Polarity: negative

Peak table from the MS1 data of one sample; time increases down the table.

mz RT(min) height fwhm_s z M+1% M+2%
134.892 8.42 9.1e0 23 - - -
100.936 8.43 1.4e1 6 - - -
103.918 8.43 5.1e0 8 - - -
505.723 8.43 3.0e0 9 - - -
104.927 8.47 5.1e0 6 - - -
280.783 8.47 3.0e0 6 - - -
317.757 8.49 6.1e0 9 - - -
217.819 8.50 5.1e0 9 - - -
178.850 8.52 1.6e1 6 - - -
240.867 8.52 1.3e1 16 - - -
148.898 8.52 1.2e1 11 - - -
242.863 8.52 1.1e1 9 - - -
134.898 8.52 7.1e0 15 - - -
179.859 8.52 4.1e0 10 - - -
114.932 8.54 6.1e0 15 - - -
100.931 8.55 1.3e1 7 - - -
146.941 8.55 1.3e1 11 - - -
170.025 8.59 6.1e0 9 - - -
243.854 8.60 8.1e0 9 - - -
103.920 8.64 4.1e0 8 - - -
628.680 8.64 3.0e0 13 - - -
143.901 8.66 1.7e1 22 - - -
256.826 8.66 6.7e0 7 - - -
104.930 8.66 5.1e0 20 - - -
100.936 8.69 1.2e1 7 - - -
102.970 8.69 7.1e0 9 - - -
246.936 8.71 1.1e1 11 - - -
259.821 8.71 1.1e1 9 - - -
344.859 8.72 1.1e1 9 - - -
136.894 8.72 8.8e0 15 - - -
220.833 8.72 6.4e0 11 - - -
160.846 8.72 4.1e0 7 - - -
100.932 8.74 1.7e1 17 - - -
134.896 8.74 5.1e0 8 - - -
136.901 8.74 3.0e0 7 - - -
200.890 8.76 1.7e1 23 - - -
146.936 8.76 1.1e1 6 - - -
199.851 8.76 4.1e0 7 - - -
167.877 8.77 6.1e0 9 - - -
102.934 8.81 1.3e1 6 - - -
